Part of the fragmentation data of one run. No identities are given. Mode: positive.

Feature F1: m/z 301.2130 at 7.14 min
Mass Relative
301.213 1.000
282.276 0.152
145.101 0.100
257.253 0.090
127.086 0.082
207.114 0.082
237.219 0.082
236.227 0.077
285.270 0.077
299.179 0.077

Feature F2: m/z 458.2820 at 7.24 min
Mass Relative
458.284 1.000
456.269 0.158
212.209 0.097
456.317 0.094
233.086 0.087
281.252 0.080
456.400 0.078
189.166 0.076
452.736 0.076
135.116 0.075

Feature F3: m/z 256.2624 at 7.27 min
Mass Relative
256.263 1.000
126.838 0.277
213.080 0.258
239.240 0.238
211.181 0.176
210.118 0.168
139.113 0.160
115.935 0.145
254.188 0.141
172.138 0.137

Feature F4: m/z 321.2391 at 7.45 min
Mass Relative
321.240 1.000
319.226 0.173
92.114 0.079
188.190 0.067
319.252 0.064
191.104 0.058
143.042 0.055
180.179 0.055
281.211 0.055
200.077 0.052

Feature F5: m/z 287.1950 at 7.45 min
Mass Relative
287.197 1.000
106.860 0.218
244.236 0.192
154.132 0.170
245.241 0.166
233.254 0.155
145.154 0.136
121.101 0.100
269.213 0.085
217.126 0.070

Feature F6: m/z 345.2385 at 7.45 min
Mass Relative
345.240 1.000
281.244 0.138
285.210 0.122
257.177 0.096
151.907 0.089
343.236 0.084
281.171 0.077
149.138 0.075
193.937 0.073
208.210 0.070

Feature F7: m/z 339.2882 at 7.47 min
Mass Relative
339.290 1.000
337.268 0.634
299.199 0.319
337.114 0.296
263.742 0.273
96.088 0.231
282.712 0.222
247.237 0.218
324.772 0.218
270.099 0.204

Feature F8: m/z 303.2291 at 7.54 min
Mass Relative
303.225 1.000
141.059 0.292
192.189 0.275
294.883 0.275
301.136 0.275
283.203 0.263
189.158 0.251
301.244 0.222
287.247 0.216
236.132 0.170

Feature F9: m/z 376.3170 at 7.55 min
Mass Relative
376.320 1.000
137.134 0.100
236.257 0.098
319.705 0.098
264.003 0.092
269.925 0.092
174.986 0.088
358.065 0.088
339.222 0.086
153.838 0.084

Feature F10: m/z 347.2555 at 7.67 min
Mass Relative
347.256 1.000
345.237 0.079
324.398 0.038
314.135 0.036
147.153 0.034
292.057 0.034
183.205 0.031
299.791 0.030
261.744 0.028
84.032 0.025

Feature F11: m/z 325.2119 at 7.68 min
Mass Relative
325.212 1.000
279.231 0.202
264.246 0.109
120.089 0.106
258.029 0.106
269.726 0.106
251.242 0.100
280.234 0.100
287.747 0.100
139.144 0.094

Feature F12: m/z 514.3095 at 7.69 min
Mass Relative
514.310 1.000
309.273 0.173
354.254 0.161
449.188 0.157
429.312 0.121
149.057 0.119
257.243 0.119
313.233 0.119
372.251 0.119
455.027 0.114

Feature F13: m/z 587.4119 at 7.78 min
Mass Relative
587.412 1.000
204.157 0.071
312.747 0.068
138.136 0.061
585.318 0.060
117.881 0.059
297.318 0.059
483.023 0.058
584.301 0.054
313.222 0.053

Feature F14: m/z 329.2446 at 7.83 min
Mass Relative
329.242 1.000
247.247 0.190
269.265 0.157
263.131 0.151
191.181 0.132
99.048 0.129
181.947 0.129
243.824 0.129
327.230 0.126
267.221 0.123

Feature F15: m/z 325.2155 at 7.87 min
Mass Relative
325.212 1.000
179.109 0.356
285.180 0.306
285.284 0.300
214.150 0.288
323.227 0.269
323.252 0.262
323.124 0.231
286.283 0.225
121.103 0.213

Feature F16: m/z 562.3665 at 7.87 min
Mass Relative
562.367 1.000
559.423 0.396
560.424 0.229
560.125 0.143
542.308 0.141
299.319 0.120
331.155 0.120
530.847 0.111
559.879 0.111
430.925 0.109

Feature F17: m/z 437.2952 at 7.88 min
Mass Relative
437.297 1.000
367.287 0.111
140.143 0.084
301.214 0.069
74.878 0.066
325.220 0.059
435.206 0.059
434.291 0.057
435.249 0.057
155.068 0.056

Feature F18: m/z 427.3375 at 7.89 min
Mass Relative
427.339 1.000
425.293 0.101
358.842 0.068
425.214 0.060
408.437 0.056
413.298 0.056
156.942 0.054
226.959 0.053
362.910 0.051
407.963 0.051

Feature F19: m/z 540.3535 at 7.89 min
Mass Relative
540.353 1.000
283.258 0.148
417.237 0.139
538.356 0.139
502.948 0.136
239.776 0.134
537.342 0.134
84.098 0.114
283.187 0.114
482.249 0.114

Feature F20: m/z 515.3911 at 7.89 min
Mass Relative
515.391 1.000
513.355 0.256
455.303 0.203
379.276 0.182
449.182 0.177
513.246 0.165
352.203 0.150
232.127 0.144
397.260 0.144
495.211 0.141

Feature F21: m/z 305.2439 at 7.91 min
Mass Relative
305.248 1.000
121.101 0.313
187.110 0.224
289.254 0.211
175.149 0.199
142.072 0.195
303.202 0.195
237.121 0.191
148.116 0.179
303.176 0.179

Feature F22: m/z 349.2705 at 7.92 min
Mass Relative
349.272 1.000
347.255 0.122
347.177 0.057
241.261 0.052
195.175 0.041
347.218 0.030
208.198 0.029
242.292 0.028
347.141 0.028
249.190 0.026

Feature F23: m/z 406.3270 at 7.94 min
Mass Relative
406.328 1.000
360.322 0.376
211.856 0.248
367.167 0.220
266.175 0.200
368.203 0.176
221.177 0.168
213.920 0.164
321.209 0.152
404.338 0.152

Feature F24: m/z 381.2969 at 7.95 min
Mass Relative
381.298 1.000
338.343 0.356
148.997 0.242
122.972 0.235
339.183 0.231
173.007 0.205
155.085 0.189
181.054 0.189
245.076 0.174
379.285 0.174

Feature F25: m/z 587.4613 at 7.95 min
Mass Relative
587.466 1.000
585.554 0.093
585.364 0.085
306.278 0.070
321.207 0.069
492.121 0.067
584.376 0.067
258.162 0.060
350.197 0.059
325.084 0.058

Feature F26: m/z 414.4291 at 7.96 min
Mass Relative
414.431 1.000
396.421 0.231
394.409 0.077
378.403 0.071
397.425 0.062
366.408 0.058
411.292 0.057
298.944 0.048
286.957 0.046
264.246 0.045

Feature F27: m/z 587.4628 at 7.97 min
Mass Relative
587.468 1.000
213.780 0.148
146.091 0.124
305.244 0.124
455.328 0.124
107.085 0.122
239.244 0.122
109.096 0.119
409.657 0.119
568.496 0.117

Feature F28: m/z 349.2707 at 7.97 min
Mass Relative
349.273 1.000
347.253 0.114
328.841 0.061
259.207 0.051
195.047 0.046
135.082 0.044
315.262 0.044
336.194 0.043
197.792 0.040
318.273 0.040

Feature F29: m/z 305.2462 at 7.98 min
Mass Relative
305.246 1.000
289.258 0.423
181.126 0.354
265.150 0.277
262.857 0.238
249.177 0.185

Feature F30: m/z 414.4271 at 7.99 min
Mass Relative
414.431 1.000
396.419 0.265
373.244 0.155
349.258 0.139
368.746 0.102
368.903 0.093
373.235 0.086
397.421 0.084
372.332 0.081
383.202 0.079

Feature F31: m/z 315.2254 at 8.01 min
Mass Relative
315.227 1.000
272.268 0.342
277.217 0.160
236.250 0.155
233.211 0.122
271.265 0.111
154.164 0.106
126.137 0.104
101.055 0.100
205.154 0.100

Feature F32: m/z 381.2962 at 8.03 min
Mass Relative
381.296 1.000
315.224 0.170
253.918 0.078
335.089 0.076
364.326 0.065
196.841 0.063
321.244 0.059
339.178 0.059
278.733 0.056
171.116 0.055

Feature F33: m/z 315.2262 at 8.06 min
Mass Relative
315.226 1.000
162.887 0.164
277.203 0.158
125.091 0.140
111.034 0.130
95.087 0.103
253.269 0.099
272.255 0.065

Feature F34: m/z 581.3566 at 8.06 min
Mass Relative
581.354 1.000
579.378 0.289
137.160 0.284
579.665 0.274
318.252 0.244
531.075 0.239
289.054 0.234
565.560 0.223
315.227 0.208
442.881 0.203

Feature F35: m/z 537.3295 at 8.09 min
Mass Relative
537.333 1.000
270.235 0.067
423.295 0.067
257.253 0.063
520.396 0.061
270.946 0.058
534.414 0.053
517.920 0.052
283.190 0.050
467.227 0.050

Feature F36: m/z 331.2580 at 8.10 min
Mass Relative
331.258 1.000
289.146 0.246
311.221 0.221
247.233 0.216
263.124 0.206
202.165 0.201
265.251 0.196
311.301 0.191
139.057 0.161
315.251 0.146

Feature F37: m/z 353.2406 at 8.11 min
Mass Relative
353.242 1.000
351.291 0.258
331.311 0.134
332.305 0.091
249.824 0.086
208.175 0.081
350.274 0.081
315.232 0.079
266.256 0.073
331.169 0.073

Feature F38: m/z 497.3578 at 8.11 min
Mass Relative
497.359 1.000
439.322 0.281
494.303 0.178
495.330 0.172
440.323 0.162
494.786 0.130
216.202 0.127
381.270 0.127
294.856 0.125
362.921 0.122

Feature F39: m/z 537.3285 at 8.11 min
Mass Relative
537.328 1.000
297.284 0.268
111.082 0.229
535.211 0.224
233.065 0.210
400.272 0.210
219.215 0.200
534.415 0.200
253.250 0.195
330.130 0.190

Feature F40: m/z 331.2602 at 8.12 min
Mass Relative
331.262 1.000
88.918 0.238
227.190 0.225
247.246 0.190
229.199 0.182
316.199 0.182
177.062 0.173
151.150 0.169
299.688 0.165
148.111 0.156

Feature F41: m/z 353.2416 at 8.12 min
Mass Relative
353.244 1.000
315.221 0.111
313.297 0.100
247.246 0.096
129.078 0.092
223.200 0.084
315.298 0.084
351.196 0.074
265.256 0.072
272.268 0.072

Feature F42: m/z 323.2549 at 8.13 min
Mass Relative
323.258 1.000
320.076 0.148
154.909 0.136
226.752 0.113
197.082 0.096
242.896 0.068
321.163 0.068
255.787 0.059
320.108 0.059
304.142 0.052

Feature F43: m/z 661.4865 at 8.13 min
Mass Relative
661.483 1.000
353.243 0.327
354.251 0.283
641.711 0.075
346.264 0.065
273.083 0.063
582.342 0.063
639.380 0.060
491.269 0.058
493.286 0.056

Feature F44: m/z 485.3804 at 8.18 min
Mass Relative
485.383 1.000
333.016 0.073
267.274 0.071
386.935 0.066
410.968 0.066
110.998 0.063
264.845 0.063
306.096 0.063
226.953 0.060
319.219 0.060

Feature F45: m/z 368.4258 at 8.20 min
Mass Relative
368.423 1.000
133.102 0.111
185.158 0.107
301.209 0.092
252.892 0.083
316.305 0.078
184.890 0.064
142.999 0.057
366.277 0.055
322.766 0.050

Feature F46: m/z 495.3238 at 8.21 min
Mass Relative
493.799 1.000
226.945 0.717
220.798 0.652
255.233 0.511
220.222 0.500
481.083 0.467
493.450 0.467
135.119 0.457
488.898 0.435
493.004 0.413

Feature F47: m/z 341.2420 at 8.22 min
Mass Relative
341.245 1.000
322.318 0.239
339.284 0.235
121.098 0.216
95.083 0.174
279.265 0.164
329.328 0.164
199.160 0.146
324.366 0.113
339.702 0.108

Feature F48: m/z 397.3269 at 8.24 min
Mass Relative
397.328 1.000
362.732 0.097
381.971 0.097
300.812 0.087
282.872 0.085
322.855 0.085
124.915 0.083
165.805 0.082
395.691 0.076
329.233 0.072

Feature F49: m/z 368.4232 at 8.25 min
Mass Relative
368.424 1.000
247.725 0.146
364.968 0.110
306.047 0.105
330.268 0.100
329.386 0.098
299.199 0.096
199.894 0.086
302.218 0.086
305.073 0.057

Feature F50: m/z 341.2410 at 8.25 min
Mass Relative
341.240 1.000
171.083 0.687
144.909 0.657
212.128 0.612
165.977 0.522
271.169 0.358
305.327 0.284
147.192 0.090

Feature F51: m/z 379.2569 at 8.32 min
Mass Relative
379.259 1.000
377.241 0.201
147.127 0.146
251.160 0.143
313.205 0.129
174.939 0.109
88.883 0.102
348.318 0.099
376.310 0.082
198.953 0.065

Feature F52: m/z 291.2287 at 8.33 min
Mass Relative
291.228 1.000
273.916 0.419
258.839 0.390
158.973 0.353
90.974 0.316
226.965 0.287
163.133 0.279
288.239 0.265
130.065 0.044

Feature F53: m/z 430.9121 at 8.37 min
Mass Relative
226.950 1.000
429.313 0.215
384.819 0.167
131.080 0.164
380.148 0.156
410.433 0.135
160.144 0.131
428.439 0.131
410.394 0.127
294.934 0.116

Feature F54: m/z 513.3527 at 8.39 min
Mass Relative
513.353 1.000
297.224 0.516
339.234 0.254
397.795 0.242
495.485 0.227
242.939 0.195
353.249 0.188
495.435 0.188
476.449 0.184
128.958 0.172

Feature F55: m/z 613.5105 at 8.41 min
Mass Relative
329.242 1.000
330.245 0.246
573.042 0.082
311.162 0.077
483.272 0.077
611.702 0.077
261.081 0.074
610.467 0.073
254.140 0.067
551.434 0.061

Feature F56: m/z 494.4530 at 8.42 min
Mass Relative
284.265 1.000
476.439 0.711
478.455 0.645
355.257 0.544
362.925 0.533
228.229 0.489
269.703 0.489
491.440 0.489
266.234 0.478
340.947 0.478

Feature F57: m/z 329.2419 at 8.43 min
Mass Relative
329.245 1.000
208.215 0.128
304.291 0.125
121.976 0.102
268.263 0.102
286.316 0.097
313.060 0.094
327.175 0.094
120.054 0.092
316.245 0.087

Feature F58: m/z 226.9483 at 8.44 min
Mass Relative
158.960 1.000
173.150 0.155
115.922 0.132

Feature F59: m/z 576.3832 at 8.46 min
Mass Relative
576.381 1.000
574.410 0.169
200.037 0.109
439.270 0.094
539.331 0.090
362.921 0.088
531.566 0.086
321.212 0.084
226.851 0.075
272.169 0.075

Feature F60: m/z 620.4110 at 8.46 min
Mass Relative
620.416 1.000
617.516 0.951
618.443 0.829
618.884 0.756
618.401 0.671
617.332 0.647
272.186 0.610
618.282 0.537
348.920 0.525
605.570 0.525

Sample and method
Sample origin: Homo sapiens
MS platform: maXis
Preparation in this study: Skin swabs extracted in 50% ethanol, analysed by LC-MS/MS on a Bruker maXis qTOF.
Study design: Skin swab samples were collected from 17 facial spots of one volunteer every day for 10 days to map the skin surface chemistry over time. Beauty products used by the subject were also analysed to relate skin molecules to product exposure.
Material: facial skin swab
Time: day 6
Title: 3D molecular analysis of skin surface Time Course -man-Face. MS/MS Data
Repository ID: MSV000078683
